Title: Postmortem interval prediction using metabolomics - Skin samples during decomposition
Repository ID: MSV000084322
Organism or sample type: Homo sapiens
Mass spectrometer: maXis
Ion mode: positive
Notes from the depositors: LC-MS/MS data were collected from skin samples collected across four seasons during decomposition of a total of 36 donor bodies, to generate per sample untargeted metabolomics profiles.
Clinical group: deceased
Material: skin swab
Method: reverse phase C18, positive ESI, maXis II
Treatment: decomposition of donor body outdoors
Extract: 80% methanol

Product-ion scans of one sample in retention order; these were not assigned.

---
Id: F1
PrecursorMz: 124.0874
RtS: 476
mass_to_charge: [124.0874,86.0307]
rel: [100,3]

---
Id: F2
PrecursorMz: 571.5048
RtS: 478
mass_to_charge: [571.5045,257.0771,443.3281,569.5367,227.2555,211.0725,357.3877,369.2339,230.1805,443.2426,183.0663,569.4649,323.3537,261.1563,101.0961,181.1816,195.1897,313.1566]
rel: [100,15,7,6,5,4,4,4,4,4,4,4,3,3,3,3,3,3]

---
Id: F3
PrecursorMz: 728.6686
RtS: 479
mass_to_charge: [99.0074,351.3513,379.3736,708.6976,380.3847,239.1940,314.2721,726.6902,435.3427,227.1538,263.2851,323.3665,349.3745,255.2879,270.1922,725.7018,514.4636,725.5887]
rel: [100,95,87,69,63,60,52,48,45,44,40,36,36,36,33,33,33,33]

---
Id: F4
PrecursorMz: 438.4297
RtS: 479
mass_to_charge: [99.0029,379.3801,123.1421,261.2805,380.3856,95.0659,267.2260,119.1116,379.3445,315.2397,233.2069,309.2490,198.2312,161.1340,275.2299,239.1981,351.3389,239.1783]
rel: [100,34,14,13,12,12,12,11,11,10,9,9,8,7,7,7,7,7]

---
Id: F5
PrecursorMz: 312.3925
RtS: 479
mass_to_charge: [256.3167,310.3752,257.3226,293.2711,88.0886,111.1420]
rel: [100,64,26,8,3,3]

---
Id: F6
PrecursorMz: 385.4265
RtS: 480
mass_to_charge: [383.4083,148.0958,367.4098,367.3211,162.1568,109.1246,93.0889,368.3605,260.2714,229.1977,177.1984,189.2015,102.0705,100.0917,146.1370,159.1551,367.3540,95.1109]
rel: [100,41,26,17,16,16,16,16,15,15,15,14,13,13,13,13,13,12]

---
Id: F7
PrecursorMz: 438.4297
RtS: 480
mass_to_charge: [99.0079,379.3699,380.3821,227.2491,279.2848,184.1635,379.3410,181.0263,239.1944,379.2843,258.2115,141.1078,220.0896,312.3747,401.3516,436.4729,127.1087,176.1721]
rel: [100,14,10,10,10,9,8,8,8,8,7,7,7,6,6,6,6,6]

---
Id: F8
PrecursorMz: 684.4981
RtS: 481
mass_to_charge: [684.4969,255.2284,367.0587,129.0321,431.2608,301.1667,275.1604,105.0668,207.1343,257.2218,682.4600,682.7568,230.1570,462.3311,465.3206,484.3107,189.1613,664.4467]
rel: [100,6,5,5,5,4,4,4,4,4,4,4,4,4,3,3,3,3]

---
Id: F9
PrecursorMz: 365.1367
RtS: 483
mass_to_charge: [363.2922,277.2201,145.1001,278.0373,149.0929,161.1262,97.0980,260.1185,149.1304,243.9608,241.1948,207.1417,209.1506,286.2592,205.1994,261.1646,183.1168,203.1802]
rel: [100,59,36,32,32,31,28,28,25,25,23,23,23,23,22,22,21,21]

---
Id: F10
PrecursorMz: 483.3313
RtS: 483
mass_to_charge: [483.3307,481.3568,229.1515,323.2881,311.2143,295.2754,467.3704,99.0686,123.1112,173.1591,481.1786,181.1277,465.3489,155.1151,227.2073,239.1320,255.1846,465.3075]
rel: [100,33,26,16,14,13,12,11,11,10,10,9,8,8,8,8,8,8]

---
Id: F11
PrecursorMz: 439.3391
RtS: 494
mass_to_charge: [439.3342,98.9844,239.1448,401.2792,379.2871,195.1433,156.0239,437.3222,277.2083,161.1040,240.1455,241.2082,279.2418,339.3216,153.0579,209.1075,95.0464,118.9754]
rel: [100,51,14,12,11,7,6,6,5,5,5,5,5,5,4,4,4,4]

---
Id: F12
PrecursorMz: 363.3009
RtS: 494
mass_to_charge: [85.0982,141.1664,207.1015,361.1572,82.9855,164.0744,223.1471,98.9735,165.1283,223.0789,172.1264,153.1287,170.1433,345.2284]
rel: [100,70,36,35,33,31,30,28,22,22,20,16,16,13]

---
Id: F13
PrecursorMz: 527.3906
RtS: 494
mass_to_charge: [527.3909,511.3963,245.1333,525.3698,140.0667,227.1214,355.2412,107.0846,341.3016,183.0552,130.1208,512.0278,95.0851,191.1859,524.3945,525.4316,232.1279,276.1851]
rel: [100,20,14,13,10,9,9,9,8,7,7,7,7,7,7,7,6,6]

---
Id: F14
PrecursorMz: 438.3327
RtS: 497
mass_to_charge: [98.9823,239.1482,379.2997,240.1464,155.1412,137.0228,140.0479,436.3155,305.2543,421.3456,222.1639,379.2515,380.2664,380.3204,147.0869,257.1392,436.1668,100.9860]
rel: [100,34,24,15,13,13,13,13,11,9,9,9,9,9,7,7,6,5]

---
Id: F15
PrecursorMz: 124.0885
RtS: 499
mass_to_charge: [124.0886,117.9602]
rel: [100,12]

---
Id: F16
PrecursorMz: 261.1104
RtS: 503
mass_to_charge: [261.1084,261.0773]
rel: [100,17]

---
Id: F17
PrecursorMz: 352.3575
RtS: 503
mass_to_charge: [98.9830,352.3535,211.1091,282.2815,116.9937,237.2099,285.1286,109.0848,175.1449,294.2365,98.9485,193.1960,97.1024,251.1945,222.0481,245.2199,175.1105,170.1506]
rel: [100,34,13,10,10,9,9,7,7,6,6,6,6,5,5,5,4,4]

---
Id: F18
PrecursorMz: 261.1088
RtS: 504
mass_to_charge: [261.1053,183.1411,245.1842]
rel: [100,8,6]

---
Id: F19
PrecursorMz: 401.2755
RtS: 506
mass_to_charge: [399.3071,399.2445,343.1104,383.3057,365.2917,268.2833,385.1405,203.1458,271.0862,314.2948,383.2528,382.2530,271.2523,383.3521,164.1375,286.2511,239.1875,271.0596]
rel: [100,32,26,24,23,22,22,21,20,20,19,18,18,18,17,17,15,11]

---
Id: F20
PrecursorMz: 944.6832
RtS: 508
mass_to_charge: [171.1385,255.2344,227.2001,199.1669,941.5931,941.6471,942.6440,883.6376,256.2361,199.1248,98.9851,313.2692,885.6356,200.1771,257.2359,273.0724,419.2301,252.1358]
rel: [100,84,72,60,27,27,22,20,15,14,12,12,12,11,10,10,9,8]

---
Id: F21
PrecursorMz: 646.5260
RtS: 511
mass_to_charge: [226.2182,646.5291,227.2107,254.2472,464.3506,644.4606,198.1888]
rel: [100,42,18,9,5,3,3]

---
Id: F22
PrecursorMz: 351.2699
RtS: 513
mass_to_charge: [98.9824,211.1106,349.1948,230.1149,163.1506,349.1652,275.2041,151.0913,212.2010,333.2990,177.1221,211.0816]
rel: [100,34,24,21,19,19,19,17,16,11,8,6]

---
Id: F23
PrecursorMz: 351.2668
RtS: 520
mass_to_charge: [98.9853,211.1219,333.3035,151.0961,170.1635,131.1044,98.9564,116.9672,211.0862,315.1611,349.2020]
rel: [100,15,11,9,9,8,8,8,7,7,5]

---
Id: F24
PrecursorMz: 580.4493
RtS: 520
mass_to_charge: [580.4530,227.2018,295.2159,298.2027,231.2004,255.2322,173.1584,227.2620,158.0785,505.2423,153.1443,111.0826,277.2233,285.2455,577.4949,189.1356,193.1528,201.0998]
rel: [100,19,17,17,16,16,15,11,11,11,10,10,10,10,10,10,9,9]

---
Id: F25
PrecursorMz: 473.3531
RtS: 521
mass_to_charge: [226.2092,471.3282,228.2131,314.2806,84.0804,263.2280,331.2873,163.1224,227.2270,307.3073,455.3756,453.4176,288.2575,471.4201,163.9022,194.8350,470.4132]
rel: [100,56,56,51,46,40,40,37,28,27,26,25,23,23,19,14,13]

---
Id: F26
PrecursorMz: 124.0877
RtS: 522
mass_to_charge: [124.0860,123.0909,123.9665,124.0348]
rel: [100,7,7,4]

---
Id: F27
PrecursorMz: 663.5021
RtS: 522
mass_to_charge: [255.2288,171.1380,199.1722,227.1982,228.1978,660.4684,383.1473,256.2411,257.2335,495.2415,93.0759,562.5214,496.2977,339.2801,172.1225,661.4897,256.2015,318.2441]
rel: [100,99,99,69,26,15,11,9,9,8,7,7,7,7,7,7,6,6]

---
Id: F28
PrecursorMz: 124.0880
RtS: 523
mass_to_charge: [124.0858,123.0916,123.9212,123.9624,124.1684]
rel: [100,14,5,4,1]

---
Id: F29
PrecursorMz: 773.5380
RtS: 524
mass_to_charge: [773.5388,184.0706,756.5469,771.5061,770.6019,228.9971,347.2258,351.2625,290.7226,757.4752,770.4816,770.5399,255.2317,227.2065,530.9054,724.2023,115.1088,244.1537]
rel: [100,10,9,6,6,6,5,5,5,4,4,4,4,4,4,4,3,3]

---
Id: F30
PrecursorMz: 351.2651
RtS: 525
mass_to_charge: [98.9822,211.1198,284.3087,116.9917,133.0326,284.1050,223.1470,151.0824]
rel: [100,20,16,15,9,9,8,6]

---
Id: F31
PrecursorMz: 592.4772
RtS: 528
mass_to_charge: [227.2026,592.4702,199.1716,175.1333,255.2406,228.1987,233.1757,171.1372,117.0950,115.1088,255.2145,172.1448,256.2383,173.1562,171.1118,117.0648,321.2614,161.1123]
rel: [100,97,57,54,50,50,47,40,37,35,35,30,29,28,24,22,21,20]

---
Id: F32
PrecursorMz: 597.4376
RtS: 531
mass_to_charge: [595.4514,597.4376,327.2519,313.2053,255.1652,227.2020,255.1879,141.1294,115.1112,327.2066,233.1628,335.2599]
rel: [100,79,10,6,5,4,4,3,3,3,3,3]

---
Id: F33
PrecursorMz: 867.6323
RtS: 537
mass_to_charge: [227.2005,283.2628,171.1384,228.2069,255.2250,867.6272,801.5726,199.1675,284.2737,359.2714,271.2222,172.1374,228.1538,171.0965]
rel: [100,25,23,20,14,8,7,6,5,4,4,3,3,3]

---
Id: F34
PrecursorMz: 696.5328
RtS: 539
mass_to_charge: [696.5301,171.0756,283.2649,323.1257,117.0948,227.1927,474.3482,539.3462,209.1931,241.1787,412.1211,157.1270,193.1147,553.3578,607.4738,285.2420,383.1692,677.4408]
rel: [100,22,16,16,15,14,13,12,12,12,11,10,10,10,9,9,9,9]

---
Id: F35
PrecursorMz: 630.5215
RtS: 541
mass_to_charge: [226.2153,254.2494,227.2014,323.2905,173.1467,255.2287,255.2477,198.1901,227.1803,117.0924,628.4832,174.1561,282.2870,324.2881,175.1346,613.4550,428.3129,301.1969]
rel: [100,43,23,21,17,17,17,15,11,11,10,10,9,9,8,8,8,7]

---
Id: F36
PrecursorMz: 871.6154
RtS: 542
mass_to_charge: [871.6054,227.1953,228.2035,868.6557,165.1037,838.5259,169.1229,200.1693,867.6505,311.3074,850.5995,208.1733,453.3561,171.1048,299.2203,345.2950,171.0865,129.0565]
rel: [100,37,22,21,11,9,9,9,8,8,8,8,8,8,8,8,7,7]

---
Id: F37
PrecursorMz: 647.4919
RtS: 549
mass_to_charge: [227.2011,647.4825,173.1533,175.1324,117.0924,559.3887,115.1130,233.1656,337.0994,283.2683,228.2076,313.2716,233.1842,115.0779,171.1313,255.2354,231.2023,645.4721]
rel: [100,26,23,20,18,14,13,13,11,11,10,9,9,8,8,8,8,8]

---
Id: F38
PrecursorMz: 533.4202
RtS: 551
mass_to_charge: [307.2624,441.3599,531.3467,121.1027,254.1801,303.2360,265.2500,255.2346,336.8116,136.0786,321.2869,270.1844,195.1375,373.2373,530.3735,253.1738,442.3469,171.1196]
rel: [100,99,89,78,72,72,67,65,59,57,53,51,49,46,46,45,45,42]

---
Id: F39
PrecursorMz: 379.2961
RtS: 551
mass_to_charge: [98.9861,100.9543,239.1354,116.9990,240.1292,251.1697,296.2161,377.2108,377.3200,251.1258,332.2557,252.1566]
rel: [100,11,10,9,9,8,7,7,6,6,6,4]

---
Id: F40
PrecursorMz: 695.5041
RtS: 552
mass_to_charge: [695.5107,149.1379,283.2735,228.2046,101.1025,467.3645,410.2789,493.3237,117.0919,373.2357,379.1476,615.4373,229.1840,625.4111,221.1624,227.1185,285.2725,339.2927]
rel: [100,13,12,11,11,10,9,9,8,8,8,8,7,7,7,7,7,7]

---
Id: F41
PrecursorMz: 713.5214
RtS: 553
mass_to_charge: [713.5179,711.5419,429.2825,233.1780,228.2049,227.1845,227.2003,711.4274,365.1346,587.5199,523.3557,153.1201,313.1756,230.1555,337.1949,513.3471,302.1068,190.1147]
rel: [100,44,4,3,3,3,3,3,2,2,2,2,2,2,2,2,2,2]

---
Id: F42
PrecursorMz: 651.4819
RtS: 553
mass_to_charge: [651.4802,337.1044,338.1101,227.2021,229.1435,117.0931,243.2135,269.1724,649.4704,200.1511,617.5235,339.2748,171.1416,311.2944,283.2621,337.2694,199.1324,337.0323]
rel: [100,92,16,14,13,12,11,11,9,9,9,9,9,8,8,8,8,7]

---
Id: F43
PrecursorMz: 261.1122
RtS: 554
mass_to_charge: [261.1138,93.0731,226.1588]
rel: [100,8,6]

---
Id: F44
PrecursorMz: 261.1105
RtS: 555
mass_to_charge: [261.1129,221.0970]
rel: [100,10]

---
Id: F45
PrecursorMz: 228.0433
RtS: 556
mass_to_charge: [208.1976,101.9646,209.1680]
rel: [100,76,74]

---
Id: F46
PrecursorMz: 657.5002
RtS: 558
mass_to_charge: [657.4968,655.5042,339.2874,308.2516,320.2278,326.2647,330.2605,233.2304,117.0914,251.2422,637.5192,339.2093,395.2926,175.1429,237.1060,280.2775,170.0972,252.2399]
rel: [100,13,12,11,10,10,10,9,9,8,8,7,6,6,6,6,5,5]

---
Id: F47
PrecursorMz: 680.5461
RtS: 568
mass_to_charge: [680.5430,365.1373,337.1063,366.1464,337.0673,366.1311,677.4962,227.1916,678.5529,216.2135,326.2609,336.2401,480.3886,203.9852,161.0981,677.5441,677.6697,279.1574]
rel: [100,27,11,4,3,3,3,3,2,2,2,2,2,2,2,2,2,2]

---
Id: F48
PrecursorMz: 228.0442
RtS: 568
mass_to_charge: [228.0456,128.1114,209.1538,208.0491]
rel: [100,17,15,13]

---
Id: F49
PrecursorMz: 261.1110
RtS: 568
mass_to_charge: [261.1142,174.1129]
rel: [100,15]

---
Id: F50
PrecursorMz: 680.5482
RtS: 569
mass_to_charge: [680.5432,365.1367,337.1051,255.2374,366.1323,227.2011,227.1746,257.2359,338.1013,228.2077,256.2336,283.2557,256.2010,677.5073,507.4185,456.3354,199.1816,405.3517]
rel: [100,38,34,23,14,11,9,8,7,7,6,6,5,5,4,4,4,4]

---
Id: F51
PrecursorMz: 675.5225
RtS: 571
mass_to_charge: [255.2315,227.2007,228.1996,256.2344,675.5137,199.1709,337.1002,365.1384,283.2640,587.4292,283.2442,255.1754,227.1472,545.3786,255.1430,588.4329,181.1198,431.3426]
rel: [100,97,24,17,17,14,13,10,9,8,7,6,6,5,5,4,4,4]

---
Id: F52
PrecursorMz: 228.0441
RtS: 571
mass_to_charge: [228.0440,192.1593,189.1010,151.1157]
rel: [100,14,14,12]

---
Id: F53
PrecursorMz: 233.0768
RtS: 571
mass_to_charge: [233.0795,233.1354,233.4060]
rel: [100,25,5]

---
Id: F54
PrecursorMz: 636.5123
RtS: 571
mass_to_charge: [636.5167,633.5065,339.2929,634.4991,353.2679,277.2089,297.1373,279.2287,615.5034,98.9825,132.0912,319.2597,201.1082,257.1922,347.1731,353.2436,337.0536,618.4903]
rel: [100,20,17,15,7,6,6,5,5,5,5,5,5,4,4,4,4,4]

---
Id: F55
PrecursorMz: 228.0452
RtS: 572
mass_to_charge: [211.1610,99.0425,209.1239,209.1577]
rel: [100,96,79,71]

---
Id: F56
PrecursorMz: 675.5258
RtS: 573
mass_to_charge: [255.2310,227.1996,365.1402,171.1400,227.1769,228.2081,311.2949,337.0956,312.3019,657.4826,373.2198,378.1285,587.4077,365.0938,256.2336,258.2137,175.1299,149.1447]
rel: [100,56,50,28,23,22,22,18,17,16,14,14,14,12,12,12,11,11]

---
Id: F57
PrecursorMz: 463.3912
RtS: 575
mass_to_charge: [98.9846,351.2587,463.3857,211.1100,323.2383,239.1480,323.2042,299.0597,324.1957]
rel: [100,20,14,13,11,7,7,3,3]

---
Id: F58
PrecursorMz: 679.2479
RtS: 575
mass_to_charge: [365.1325,337.1046,366.1398,227.1988,676.5008,311.2882,576.3188,199.1706,379.2006,677.5394,98.9812,367.1673,311.1990,425.3227,426.2763,481.2945,327.0197,421.2483]
rel: [100,47,22,13,10,7,7,6,6,6,6,5,5,5,5,5,5,5]

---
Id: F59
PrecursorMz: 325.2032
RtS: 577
mass_to_charge: [323.1819,228.2199,109.1080,98.9776,309.1765,116.9877,256.1845]
rel: [100,90,85,74,68,66,26]

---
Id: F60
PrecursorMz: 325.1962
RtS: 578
mass_to_charge: [325.1990,211.0764,195.1225,156.9897,285.2738,289.2352,98.9981,173.0106]
rel: [100,26,25,23,20,17,7,5]

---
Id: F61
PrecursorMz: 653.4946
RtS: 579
mass_to_charge: [337.1016,653.4904,338.1091,619.5196,339.2908,339.2341,337.0522,215.1199,322.3014,179.9888,353.2804,275.1674,201.0896,341.0721,337.0086,199.1284,620.4185,375.2493]
rel: [100,98,26,10,8,8,7,5,5,5,5,4,4,4,4,4,4,4]

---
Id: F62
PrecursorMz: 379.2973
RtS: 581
mass_to_charge: [98.9861,361.2839,282.0247,377.3625,112.0863,116.9940,377.3157,170.8669]
rel: [100,32,25,20,17,16,12,7]

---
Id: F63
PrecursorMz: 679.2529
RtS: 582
mass_to_charge: [365.1328,337.1059,366.1483,337.0651,365.0530,663.4868,340.0789,338.0946,589.3578,393.3738,676.5205,175.1048,367.1086,372.0492,662.5477,454.3053,383.1316,233.1101]
rel: [100,52,25,12,10,9,9,7,7,6,6,6,6,6,6,5,5,5]

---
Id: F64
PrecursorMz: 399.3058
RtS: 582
mass_to_charge: [399.3046,190.1069,337.1011,397.2472,338.0916]
rel: [100,13,10,8,6]

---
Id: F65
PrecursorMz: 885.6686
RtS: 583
mass_to_charge: [545.3584,883.6861,604.4105,881.7267,233.1879,883.6406,229.2144,227.1760,882.6901,284.2623,115.0734,265.2556,503.4135,603.4052,289.1894,603.4492,255.2321,591.4854]
rel: [100,91,89,70,68,68,65,63,60,59,58,55,53,53,51,51,49,46]

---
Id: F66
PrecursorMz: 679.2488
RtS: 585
mass_to_charge: [365.1331,337.1113,366.1432,339.0962,365.0497,383.3287,207.1190,338.1086,336.3293,366.0408,175.1434,337.0393,181.1205,591.3817,677.5270,409.2698,338.0413,98.9735]
rel: [100,58,29,15,13,13,11,10,10,9,9,9,9,9,9,8,8,7]

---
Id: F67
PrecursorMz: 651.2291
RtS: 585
mass_to_charge: [337.1048,338.1101,138.0224,111.1159,311.2863,372.2065,368.2471,191.0998,277.2258,337.9731,604.4309,542.4711,367.2296,379.2115,591.5520]
rel: [100,24,6,5,5,4,4,3,3,3,3,3,3,3,3]

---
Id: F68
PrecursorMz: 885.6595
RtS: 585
mass_to_charge: [227.2019,228.2037,283.2708,603.4111,256.2383,883.6647,245.1406,195.0887,881.6880,108.0889,129.0905,600.4114,285.2550,881.6069,503.4090,283.2314,426.3063,190.1493]
rel: [100,97,70,62,45,32,31,31,31,30,28,28,27,27,26,26,25,24]

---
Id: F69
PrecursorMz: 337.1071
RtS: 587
mass_to_charge: [268.1003,198.1857,335.1879,314.8713,332.8824]
rel: [100,77,65,30,30]

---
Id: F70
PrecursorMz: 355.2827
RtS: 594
mass_to_charge: [309.0728,353.2265,279.2217,226.9661,278.7309]
rel: [100,83,61,28,28]

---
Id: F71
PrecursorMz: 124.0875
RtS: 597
mass_to_charge: [124.0890,115.9657,116.9696,98.9626,97.9370,102.9571,101.9372]
rel: [100,18,6,5,5,4,3]

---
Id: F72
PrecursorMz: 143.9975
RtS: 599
mass_to_charge: [121.9676,114.9601,132.9731,122.0206,133.9742,117.9832,122.0095,113.9267,115.9662,99.9704,131.9668,121.9301,90.9443,90.9232,103.9559,143.9983,116.9800,84.9579]
rel: [100,19,16,16,15,14,13,11,9,8,8,8,7,7,7,6,5,4]

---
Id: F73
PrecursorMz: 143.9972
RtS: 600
mass_to_charge: [121.9654,122.0197,132.9720,133.9655,105.0279,114.9682,115.9542,110.9596,138.9878,84.9560,127.9620,132.9511]
rel: [100,63,44,23,22,20,19,15,13,13,13,10]
